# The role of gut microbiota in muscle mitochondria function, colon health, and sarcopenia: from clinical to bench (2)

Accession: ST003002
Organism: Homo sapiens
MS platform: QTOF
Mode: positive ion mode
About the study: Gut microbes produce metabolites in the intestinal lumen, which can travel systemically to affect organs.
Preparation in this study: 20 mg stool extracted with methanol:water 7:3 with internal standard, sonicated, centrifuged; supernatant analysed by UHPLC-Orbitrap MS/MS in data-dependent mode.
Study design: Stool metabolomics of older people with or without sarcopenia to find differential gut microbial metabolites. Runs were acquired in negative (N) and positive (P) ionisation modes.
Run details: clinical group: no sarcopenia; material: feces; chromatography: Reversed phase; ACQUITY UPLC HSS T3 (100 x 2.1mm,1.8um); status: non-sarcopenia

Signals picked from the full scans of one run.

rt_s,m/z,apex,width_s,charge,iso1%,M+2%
431,313.237,4.9e2,3,-,-,-
431,277.216,4.6e2,5,-,-,-
432,104.993,2.8e2,3,-,-,-
432,296.232,2.6e2,5,-,-,-
432,343.263,4.3e2,2,-,-,-
432,417.337,2.9e2,2,-,-,-
433,414.321,1.3e3,7,1,32,-
433,201.071,5.1e2,3,-,-,-
433,325.253,4.8e2,2,-,-,-
433,803.540,7.0e2,2,-,-,-
433,367.332,5.7e2,2,-,-,-
433,519.328,4.6e2,21,-,-,-
434,133.065,1.7e3,4,-,-,-
434,822.413,1.6e3,2,1,53,-
434,841.284,1.6e3,2,1,48,-
434,432.138,1.1e3,2,-,-,-
434,410.156,8.3e2,3,-,-,-
434,373.273,7.4e2,5,-,-,-
434,135.061,5.8e2,3,-,-,-
434,423.319,4.0e2,2,-,-,-
434,95.085,2.5e2,3,-,-,-
434,333.203,1.5e3,8,1,17,-
434,517.312,3.5e2,7,-,-,-
434,355.263,2.8e2,2,-,-,-
435,411.272,4.3e2,2,-,-,-
435,431.277,3.5e2,2,-,-,-
435,621.328,3.5e2,2,-,-,-
436,293.210,1.1e3,43,-,-,-
436,370.295,7.4e2,7,-,-,-
436,430.184,5.4e2,3,-,-,-
436,207.092,5.2e2,2,-,-,-
436,467.177,4.4e2,2,-,-,-
436,403.295,1.3e3,3,1,28,-
436,465.179,9.3e2,3,-,-,-
436,291.194,6.4e2,32,-,-,-
437,275.200,6.5e2,6,-,-,-
438,157.974,4.8e2,12,-,-,-
438,251.201,4.3e2,24,-,-,-
438,140.002,1.6e3,26,-,-,-
438,104.993,5.5e2,12,-,-,-
438,228.129,5.2e2,22,-,-,-
438,338.967,4.3e2,11,-,-,-
438,286.238,2.8e2,3,-,-,-
439,256.964,1.3e3,21,-,-,-
439,180.978,1.1e3,13,-,-,-
439,101.950,9.9e2,27,-,-,-
439,453.321,7.4e2,3,-,-,-
439,258.279,5.4e2,4,-,-,-
439,281.246,2.9e2,6,-,-,-
439,414.298,1.1e3,3,-,-,-
439,228.196,3.0e2,5,-,-,-
440,356.295,1.0e3,3,-,-,-
440,374.305,1.0e3,3,-,-,-
440,369.347,5.7e2,5,-,-,-
441,437.192,1.5e3,3,-,-,-
441,432.238,1.1e3,3,-,-,-
441,390.357,8.3e2,4,-,-,-
441,119.085,8.0e2,3,-,-,-
441,394.295,4.8e2,8,-,-,-
441,158.997,3.8e2,10,-,-,-
441,307.190,8.5e2,3,-,-,-
441,262.981,4.4e2,10,-,-,-
442,633.355,1.3e3,4,1,34,-
442,130.159,5.0e2,27,-,-,-
442,329.172,4.6e2,2,-,-,-
442,529.889,3.7e2,18,-,-,-
442,295.227,1.1e3,44,-,-,-
442,444.368,8.7e2,3,-,-,-
442,270.279,3.6e2,2,-,-,-
442,107.967,3.2e2,9,-,-,-
443,330.264,9.9e2,4,-,-,-
443,142.976,4.9e2,36,-,-,-
443,408.120,5.3e2,2,-,-,-
444,336.222,4.5e2,3,-,-,-
445,135.044,7.8e2,5,-,-,-
445,298.144,8.7e2,3,-,-,-
446,337.235,1.4e3,3,-,-,-
446,115.054,5.4e2,3,-,-,-
446,315.253,9.6e2,3,-,-,-
446,573.292,8.2e2,3,-,-,-
446,595.277,7.8e2,2,-,-,-
446,279.232,4.8e2,4,-,-,-
446,461.334,4.6e2,2,-,-,-
446,585.269,4.1e2,2,-,-,-
447,290.139,9.6e2,4,-,-,-
447,484.362,7.9e2,6,-,-,-
447,375.289,5.1e2,2,-,-,-
447,489.319,4.6e2,2,-,-,-
447,431.256,4.3e2,2,-,-,-
447,339.268,3.9e2,2,-,-,-
448,415.282,1.2e3,3,-,-,-
448,86.097,9.0e2,3,-,-,-
448,597.292,7.5e2,2,-,-,-
448,131.049,5.8e2,3,-,-,-
448,304.153,4.0e2,3,-,-,-
448,475.302,5.0e2,5,-,-,-
448,472.273,3.6e2,3,-,-,-
449,464.337,3.0e2,2,-,-,-
449,725.330,1.1e3,3,1,37,-
449,438.356,4.4e2,9,-,-,-
